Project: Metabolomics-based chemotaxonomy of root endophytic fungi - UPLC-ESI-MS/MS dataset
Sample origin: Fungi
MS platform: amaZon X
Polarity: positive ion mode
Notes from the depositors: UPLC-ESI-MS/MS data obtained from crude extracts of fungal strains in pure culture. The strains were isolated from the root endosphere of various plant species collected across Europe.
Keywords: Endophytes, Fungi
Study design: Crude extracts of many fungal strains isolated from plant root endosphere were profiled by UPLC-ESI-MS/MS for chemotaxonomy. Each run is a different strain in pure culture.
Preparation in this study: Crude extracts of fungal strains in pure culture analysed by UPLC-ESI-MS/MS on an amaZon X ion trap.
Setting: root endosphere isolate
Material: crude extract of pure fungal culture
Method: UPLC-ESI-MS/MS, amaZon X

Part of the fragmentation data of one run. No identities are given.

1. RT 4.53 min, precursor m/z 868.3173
412.099 (4)
414.142 (12)
415.137 (5)
720.382 (9)
721.395 (7)
722.395 (55)
722.546 (5)
723.418 (24)
724.367 (4)
850.503 (16)
851.466 (9)
866.508 (100)
866.718 (7)

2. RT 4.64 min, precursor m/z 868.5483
414.117 (29)
415.084 (12)
722.384 (100)
722.618 (5)
723.424 (62)
724.388 (15)
866.506 (34)

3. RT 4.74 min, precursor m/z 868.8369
378.104 (15)
393.975 (9)
396.110 (12)
396.310 (8)
399.051 (5)
413.110 (5)
414.070 (38)
415.129 (9)
556.086 (6)
587.213 (5)
705.301 (5)
722.395 (100)
722.579 (6)
723.393 (80)
724.359 (15)
821.089 (6)
850.454 (33)
850.700 (8)
851.151 (4)
851.482 (27)
852.436 (20)
853.585 (5)

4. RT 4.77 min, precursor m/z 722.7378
241.991 (6)
320.991 (20)
378.144 (30)
379.090 (7)
383.117 (5)
394.148 (6)
398.147 (12)
414.177 (26)
415.134 (8)
458.928 (7)
459.522 (11)
566.053 (6)
576.238 (100)
577.266 (49)
579.272 (7)
582.084 (8)
662.298 (8)
676.459 (7)
704.331 (37)
704.474 (19)
705.425 (21)
705.610 (13)

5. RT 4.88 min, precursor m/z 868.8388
343.741 (12)
378.088 (33)
380.207 (30)
414.121 (13)
415.136 (7)
652.088 (10)
669.900 (9)
672.053 (12)
705.305 (7)
706.333 (12)
707.416 (15)
710.462 (7)
721.440 (7)
722.313 (41)
723.247 (16)
724.376 (16)
765.363 (8)
809.868 (16)
838.195 (13)
850.431 (100)
850.639 (16)
851.464 (36)

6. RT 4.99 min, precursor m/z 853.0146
398.174 (26)
399.182 (12)
706.468 (100)
707.410 (78)
707.643 (4)
708.408 (22)

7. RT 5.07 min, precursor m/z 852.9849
398.115 (28)
398.314 (5)
399.101 (12)
560.396 (5)
689.374 (5)
706.395 (100)
706.586 (9)
706.744 (5)
707.427 (88)
708.393 (29)

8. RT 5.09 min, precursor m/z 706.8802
380.257 (4)
398.135 (36)
399.075 (13)
560.262 (100)
561.284 (44)
562.210 (9)
562.360 (5)

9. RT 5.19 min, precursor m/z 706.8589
398.135 (32)
399.101 (11)
560.304 (100)
561.292 (40)
562.248 (10)
563.270 (5)

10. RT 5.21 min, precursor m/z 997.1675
706.357 (11)
707.377 (12)
734.408 (13)
735.325 (6)
735.546 (7)
748.356 (5)
764.432 (37)
765.434 (11)
766.481 (6)
834.521 (58)
835.507 (27)
836.517 (5)
850.543 (15)
851.536 (9)
852.498 (100)
852.761 (10)
853.463 (60)
854.483 (16)
978.552 (32)
978.722 (8)
979.511 (29)
980.453 (6)

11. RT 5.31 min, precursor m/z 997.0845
398.138 (10)
706.546 (11)
707.446 (21)
734.389 (20)
736.402 (7)
764.352 (20)
764.565 (16)
765.322 (11)
834.481 (30)
835.516 (22)
836.500 (11)
836.793 (10)
850.506 (20)
851.475 (12)
852.518 (100)
852.803 (7)
853.484 (51)
854.584 (28)
978.490 (46)
978.679 (10)
979.550 (21)
980.491 (20)

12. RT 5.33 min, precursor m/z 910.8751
398.271 (14)
399.053 (14)
400.131 (14)
561.115 (19)
598.117 (18)
630.145 (15)
706.354 (39)
707.203 (16)
707.419 (14)
708.366 (13)
709.381 (18)
749.209 (22)
749.405 (15)
764.414 (100)
765.394 (92)
765.554 (25)
766.415 (31)
781.429 (14)
793.928 (14)
850.479 (54)
852.429 (15)
891.338 (20)

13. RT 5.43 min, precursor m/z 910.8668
398.193 (73)
399.086 (33)
500.991 (27)
629.053 (25)
629.246 (25)
649.897 (31)
706.201 (62)
724.459 (32)
748.585 (26)
749.427 (50)
750.256 (68)
750.491 (36)
764.274 (80)
764.500 (100)
765.350 (57)
765.589 (36)
834.397 (62)
850.991 (29)
851.455 (71)
852.452 (28)
862.993 (66)
866.366 (91)

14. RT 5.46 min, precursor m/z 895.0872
380.273 (36)
382.116 (24)
398.044 (63)
399.047 (46)
407.804 (22)
558.179 (22)
590.272 (41)
614.255 (20)
662.179 (31)
671.241 (36)
707.235 (49)
707.472 (26)
734.395 (100)
735.401 (79)
746.928 (23)
748.384 (81)
749.467 (76)
750.272 (20)
750.526 (22)
834.508 (57)
835.250 (22)
835.614 (44)

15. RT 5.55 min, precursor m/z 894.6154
305.911 (7)
315.923 (8)
317.937 (20)
318.961 (5)
333.900 (71)
334.897 (11)
335.858 (8)
473.932 (7)
534.050 (8)
576.095 (5)
578.069 (72)
579.060 (15)
594.082 (6)
595.616 (9)
596.104 (59)
597.116 (17)
612.181 (6)
613.168 (6)
614.147 (100)
615.119 (31)
877.335 (4)

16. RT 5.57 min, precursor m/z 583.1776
302.982 (100)
303.983 (26)
349.765 (8)

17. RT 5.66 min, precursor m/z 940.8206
614.143 (6)
660.155 (7)
892.611 (4)
893.565 (6)
894.342 (100)
894.537 (12)
895.260 (42)

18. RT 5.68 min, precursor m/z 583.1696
302.147 (100)
302.774 (70)
303.046 (99)
303.960 (20)
322.147 (56)
330.676 (18)
349.115 (11)
349.761 (4)
537.177 (9)

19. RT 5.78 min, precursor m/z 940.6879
483.117 (5)
578.008 (6)
614.366 (6)
641.124 (7)
657.116 (5)
660.936 (9)
737.334 (6)
751.125 (9)
783.237 (5)
802.272 (5)
817.272 (6)
893.262 (10)
893.599 (9)
894.014 (35)
894.306 (98)
894.547 (35)
895.356 (100)
912.104 (9)
918.503 (5)
922.134 (14)
923.278 (10)
924.246 (6)

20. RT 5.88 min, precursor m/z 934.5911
315.878 (17)
316.887 (6)
331.879 (28)
332.975 (5)
592.124 (6)
608.069 (6)
608.994 (8)
610.100 (100)
610.504 (5)
611.103 (26)
628.775 (5)
656.082 (26)
656.574 (5)
657.044 (8)
888.174 (7)
898.264 (12)
899.288 (6)
916.170 (8)
917.187 (6)

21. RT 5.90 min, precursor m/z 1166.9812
331.997 (13)
332.977 (13)
333.969 (9)
433.865 (9)
592.074 (12)
608.998 (10)
610.039 (100)
610.607 (9)
611.162 (40)
612.118 (37)
693.307 (11)
763.430 (12)
822.647 (9)
835.179 (10)
866.960 (10)
888.170 (39)
888.359 (12)
888.836 (11)
889.145 (16)
889.376 (30)
890.262 (17)
1131.183 (15)

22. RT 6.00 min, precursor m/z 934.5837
315.865 (77)
397.053 (46)
478.930 (100)
497.928 (38)
511.834 (39)
513.116 (36)
550.053 (33)
639.530 (36)
675.211 (63)
676.678 (40)
757.335 (44)
826.365 (37)
840.209 (37)
843.054 (34)
846.491 (62)
852.189 (40)
869.085 (86)
885.521 (48)
889.084 (56)
889.621 (36)
899.928 (35)
917.382 (54)

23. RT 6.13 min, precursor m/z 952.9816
332.897 (38)
481.122 (48)
494.084 (61)
518.084 (36)
549.897 (34)
563.147 (39)
597.804 (46)
615.022 (30)
618.116 (33)
652.166 (100)
654.210 (40)
683.621 (33)
807.679 (52)
832.601 (40)
834.398 (61)
889.398 (56)
893.273 (29)
911.397 (46)
918.223 (77)
933.293 (56)
934.131 (100)
934.315 (75)

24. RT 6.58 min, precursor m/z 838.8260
362.928 (7)
381.242 (5)
440.222 (5)
453.929 (5)
481.834 (5)
528.742 (5)
543.029 (6)
557.022 (6)
557.301 (8)
558.253 (100)
559.156 (43)
559.323 (14)
573.022 (5)
647.866 (7)
709.157 (6)
710.272 (5)
786.178 (5)
787.335 (5)
801.211 (5)
819.272 (12)
819.710 (9)
820.151 (11)

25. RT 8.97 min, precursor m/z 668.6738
393.042 (6)
606.307 (11)
608.297 (7)
624.302 (100)
625.340 (39)
626.293 (17)
649.094 (8)
650.207 (17)
650.706 (5)

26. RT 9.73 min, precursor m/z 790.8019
318.003 (63)
349.897 (63)
366.959 (99)
399.147 (33)
469.116 (28)
480.950 (56)
485.084 (31)
495.084 (35)
502.147 (28)
508.428 (40)
510.084 (40)
515.303 (58)
516.119 (36)
563.459 (100)
692.178 (28)
707.429 (40)
727.813 (55)
731.460 (29)
768.397 (39)
771.382 (53)
773.417 (88)
774.274 (67)

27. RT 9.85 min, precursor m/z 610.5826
480.212 (38)
481.215 (15)
498.221 (100)
499.239 (21)

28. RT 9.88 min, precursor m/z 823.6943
316.961 (29)
377.178 (33)
424.178 (25)
477.224 (31)
526.526 (36)
569.214 (33)
570.035 (35)
623.156 (100)
624.192 (28)
641.142 (35)
677.262 (53)
683.178 (26)
691.366 (39)
695.346 (51)
712.242 (37)
725.616 (27)
751.401 (31)
761.368 (31)
766.053 (32)
769.328 (38)
804.367 (58)
805.319 (34)

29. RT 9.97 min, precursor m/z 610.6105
480.298 (24)
481.183 (12)
482.226 (10)
498.204 (100)
499.166 (13)
591.705 (5)
592.205 (9)
593.379 (7)

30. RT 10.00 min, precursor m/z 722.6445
291.067 (20)
334.943 (27)
344.959 (12)
363.084 (15)
422.085 (19)
465.834 (18)
493.053 (15)
572.397 (17)
579.149 (76)
581.241 (16)
617.272 (15)
621.929 (13)
624.366 (16)
639.138 (23)
645.303 (15)
703.342 (19)
704.464 (50)
704.784 (13)
705.301 (100)
705.463 (12)
706.009 (29)
706.296 (51)

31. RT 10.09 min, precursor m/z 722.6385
379.399 (24)
408.147 (19)
414.836 (19)
419.872 (27)
426.241 (29)
441.084 (19)
443.022 (30)
460.086 (42)
478.178 (19)
480.365 (19)
497.109 (23)
638.147 (21)
641.272 (31)
667.304 (21)
686.615 (25)
687.991 (30)
694.172 (19)
694.322 (15)
703.334 (26)
705.068 (27)
705.402 (100)
706.240 (32)

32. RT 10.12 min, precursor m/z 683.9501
318.022 (5)
330.991 (8)
358.929 (5)
390.991 (5)
392.928 (9)
403.990 (7)
405.900 (9)
418.147 (8)
483.960 (5)
522.209 (7)
530.115 (7)
557.146 (9)
597.195 (9)
602.083 (10)
625.241 (6)
637.397 (8)
649.148 (5)
665.275 (6)
665.453 (6)
666.314 (10)
666.634 (100)
667.613 (43)

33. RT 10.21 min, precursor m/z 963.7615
440.963 (9)
545.137 (8)
623.217 (10)
624.342 (7)
641.269 (20)
642.289 (8)
648.220 (12)
649.272 (8)
650.255 (12)
651.242 (8)
691.156 (16)
692.184 (9)
695.249 (8)
720.256 (7)
745.312 (17)
763.300 (16)
891.338 (45)
892.332 (15)
919.414 (100)
920.372 (55)
921.362 (9)
921.566 (6)

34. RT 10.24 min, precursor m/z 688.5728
208.834 (33)
236.803 (47)
259.022 (31)
365.959 (26)
409.959 (31)
428.491 (36)
442.396 (34)
503.031 (43)
564.209 (20)
573.334 (20)
585.085 (38)
588.990 (20)
596.241 (45)
607.990 (19)
608.522 (56)
623.241 (26)
646.179 (24)
652.364 (28)
669.321 (26)
669.589 (36)
670.467 (100)
671.362 (60)

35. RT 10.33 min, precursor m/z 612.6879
235.989 (5)
482.234 (61)
483.225 (23)
500.257 (100)
501.235 (27)
502.162 (6)

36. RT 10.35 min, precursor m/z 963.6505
472.064 (62)
473.034 (47)
502.183 (67)
614.209 (62)
636.022 (51)
716.210 (62)
863.335 (52)
865.318 (46)
878.356 (100)
880.501 (54)
881.315 (44)
882.350 (93)
891.358 (63)
892.342 (60)
898.680 (63)
900.491 (54)
916.349 (72)
919.425 (97)
926.529 (52)
944.428 (56)
945.401 (62)
945.982 (68)

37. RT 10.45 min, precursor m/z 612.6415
482.228 (45)
483.238 (6)
500.189 (100)
501.192 (36)

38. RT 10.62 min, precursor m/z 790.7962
266.928 (7)
301.960 (8)
308.902 (8)
339.991 (6)
477.904 (6)
496.156 (9)
503.090 (8)
590.727 (13)
591.185 (100)
592.149 (39)
592.317 (6)
607.615 (6)
628.553 (6)
632.304 (9)
637.304 (8)
746.209 (6)
755.471 (6)
771.430 (6)
772.168 (6)
772.495 (13)
773.362 (19)
774.627 (11)

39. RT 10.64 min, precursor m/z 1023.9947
345.085 (50)
366.053 (43)
492.803 (45)
505.116 (36)
569.034 (44)
570.178 (34)
591.045 (36)
595.382 (36)
624.215 (91)
677.250 (71)
769.249 (39)
770.252 (45)
823.381 (43)
824.335 (89)
941.474 (35)
945.740 (35)
969.460 (100)
970.376 (41)
972.553 (47)
979.484 (35)
1005.209 (34)
1006.260 (47)

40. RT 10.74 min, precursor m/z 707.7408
262.116 (18)
294.022 (45)
306.991 (19)
307.866 (22)
337.959 (48)
379.084 (33)
406.990 (18)
412.178 (20)
429.178 (28)
518.022 (31)
525.100 (100)
525.295 (80)
526.091 (49)
573.334 (18)
580.271 (20)
616.553 (22)
627.272 (20)
635.178 (23)
655.460 (20)
663.204 (26)
664.495 (24)
688.180 (21)

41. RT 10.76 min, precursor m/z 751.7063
278.959 (31)
280.115 (30)
292.115 (36)
319.980 (29)
365.897 (32)
442.084 (28)
496.743 (38)
552.495 (100)
553.426 (90)
554.358 (47)
569.939 (33)
570.514 (98)
571.391 (36)
572.271 (35)
573.242 (28)
581.085 (44)
589.680 (66)
607.366 (48)
668.386 (27)
714.379 (38)
731.803 (49)
732.389 (69)

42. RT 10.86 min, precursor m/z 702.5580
245.007 (20)
252.897 (18)
283.959 (24)
292.866 (27)
355.178 (14)
410.928 (15)
414.991 (17)
423.085 (21)
441.180 (28)
485.084 (14)
488.084 (25)
490.245 (19)
503.161 (100)
590.121 (19)
592.115 (17)
603.240 (15)
604.149 (17)
647.303 (26)
683.524 (18)
684.284 (42)
685.357 (26)
700.398 (16)

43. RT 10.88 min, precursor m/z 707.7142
262.021 (47)
321.022 (46)
331.959 (63)
355.897 (63)
376.990 (54)
409.169 (43)
457.103 (68)
486.178 (48)
493.397 (39)
526.073 (81)
540.584 (40)
578.272 (55)
591.211 (54)
607.246 (62)
621.809 (54)
625.147 (47)
626.396 (33)
633.085 (65)
671.353 (100)
672.116 (50)
688.323 (80)
691.584 (92)

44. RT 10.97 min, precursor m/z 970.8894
772.509 (8)
829.522 (11)
829.710 (5)
830.587 (9)
831.597 (4)
856.595 (7)
857.594 (7)
885.593 (10)
886.603 (5)
926.617 (5)
942.676 (100)
943.648 (66)
944.637 (16)
952.570 (8)
953.597 (5)

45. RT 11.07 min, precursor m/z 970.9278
511.129 (6)
546.201 (6)
672.960 (6)
710.339 (7)
772.356 (9)
776.549 (6)
829.529 (15)
830.585 (9)
857.507 (6)
871.564 (8)
885.563 (8)
886.623 (10)
887.562 (5)
895.369 (5)
933.394 (9)
942.702 (100)
943.698 (46)
944.662 (18)
951.399 (7)
952.264 (7)
952.621 (10)
953.232 (7)

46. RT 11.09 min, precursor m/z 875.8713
264.054 (26)
381.866 (17)
387.219 (20)
425.022 (20)
428.992 (33)
449.076 (100)
450.108 (27)
543.366 (16)
575.387 (26)
595.504 (20)
597.351 (19)
619.405 (30)
770.424 (40)
791.295 (26)
795.291 (20)
829.430 (32)
839.652 (17)
841.503 (17)
856.380 (24)
857.652 (19)
858.325 (32)
858.861 (22)

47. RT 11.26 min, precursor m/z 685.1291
256.119 (10)
412.987 (8)
648.542 (8)
666.573 (100)
667.637 (38)
668.681 (10)

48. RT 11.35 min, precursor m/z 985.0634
730.549 (5)
787.559 (4)
843.591 (12)
844.611 (7)
870.674 (5)
871.628 (7)
885.546 (4)
899.695 (7)
956.723 (100)
957.681 (59)
958.660 (18)
966.640 (4)

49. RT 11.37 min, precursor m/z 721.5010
276.866 (26)
310.775 (24)
344.074 (22)
374.116 (25)
378.959 (33)
402.116 (21)
407.022 (24)
426.209 (23)
446.182 (21)
477.241 (23)
525.158 (100)
583.491 (54)
603.804 (40)
608.115 (58)
637.932 (31)
683.459 (26)
686.555 (39)
691.522 (36)
702.495 (67)
702.711 (55)
703.434 (41)
704.369 (46)

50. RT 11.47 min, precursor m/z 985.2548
730.544 (6)
786.629 (5)
843.593 (15)
844.581 (9)
870.633 (5)
871.625 (9)
885.620 (4)
899.621 (9)
900.667 (4)
956.743 (100)
957.698 (77)
958.715 (22)
966.705 (6)

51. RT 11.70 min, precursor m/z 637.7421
187.054 (18)
301.040 (73)
301.897 (13)
302.988 (17)
335.025 (29)
338.088 (17)
354.928 (23)
357.120 (100)
358.067 (46)
359.083 (65)
426.146 (14)
433.178 (22)
473.397 (15)
512.991 (15)
527.056 (33)
570.303 (16)
590.272 (15)
593.286 (15)
595.428 (14)
618.534 (46)
619.186 (15)
620.377 (20)

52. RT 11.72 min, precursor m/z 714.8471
313.122 (5)
433.092 (18)
434.049 (4)
640.403 (33)
641.340 (28)
642.226 (6)
695.449 (8)
696.369 (100)
696.854 (5)
697.362 (31)
698.279 (9)
698.461 (6)

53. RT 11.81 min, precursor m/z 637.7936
301.079 (83)
303.087 (60)
335.075 (20)
337.155 (17)
357.043 (100)
358.137 (31)
359.046 (58)
360.054 (17)
361.084 (15)
382.107 (16)
452.211 (44)
496.115 (11)
527.366 (17)
535.272 (13)
556.241 (11)
578.617 (11)
591.208 (11)
591.433 (12)
595.084 (11)
618.452 (40)
619.578 (16)
622.897 (35)

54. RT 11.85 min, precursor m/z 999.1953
744.563 (5)
800.553 (6)
801.581 (5)
857.648 (12)
858.685 (9)
884.604 (6)
885.574 (7)
886.677 (4)
899.673 (4)
913.679 (8)
914.667 (4)
970.760 (100)
971.702 (68)
972.704 (26)
980.667 (5)
981.645 (5)

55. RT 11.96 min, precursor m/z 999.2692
744.518 (6)
800.530 (7)
801.607 (5)
857.633 (13)
858.609 (9)
884.660 (5)
885.617 (9)
913.675 (10)
914.707 (6)
970.772 (100)
971.722 (86)
972.733 (25)
973.688 (5)
980.689 (6)
981.681 (4)

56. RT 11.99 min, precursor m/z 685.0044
648.678 (5)
666.606 (100)
667.660 (37)
668.635 (10)

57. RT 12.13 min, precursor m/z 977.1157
354.132 (12)
467.131 (6)
510.228 (8)
580.225 (6)
581.255 (4)
623.328 (12)
624.356 (4)
637.344 (30)
638.379 (10)
722.415 (4)
750.412 (15)
751.499 (8)
806.309 (8)
863.594 (100)
864.558 (34)
865.617 (11)
948.612 (14)
949.658 (12)

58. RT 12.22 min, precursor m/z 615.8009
251.115 (16)
278.209 (12)
295.146 (19)
330.046 (21)
337.194 (34)
339.086 (14)
340.056 (26)
342.897 (11)
397.022 (12)
398.178 (20)
416.155 (21)
451.214 (12)
481.428 (11)
504.196 (21)
505.366 (13)
523.293 (41)
531.303 (14)
541.260 (14)
560.553 (16)
570.834 (20)
597.368 (100)
598.469 (34)

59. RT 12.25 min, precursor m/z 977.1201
354.051 (12)
410.970 (6)
467.143 (8)
580.243 (11)
637.172 (13)
637.459 (10)
638.344 (14)
737.428 (6)
750.396 (17)
750.562 (9)
751.368 (9)
795.616 (7)
837.772 (6)
863.018 (7)
863.606 (100)
864.617 (53)
865.555 (7)
893.416 (6)
948.652 (9)
948.880 (8)
949.718 (11)
957.419 (7)

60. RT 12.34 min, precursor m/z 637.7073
301.053 (85)
303.105 (22)
304.866 (12)
309.022 (11)
317.010 (20)
334.956 (23)
336.982 (16)
337.170 (11)
337.975 (17)
357.005 (100)
358.086 (32)
359.009 (85)
360.066 (24)
380.116 (11)
465.178 (16)
481.052 (11)
574.196 (16)
590.315 (35)
591.096 (15)
618.382 (21)
619.273 (13)
620.329 (14)
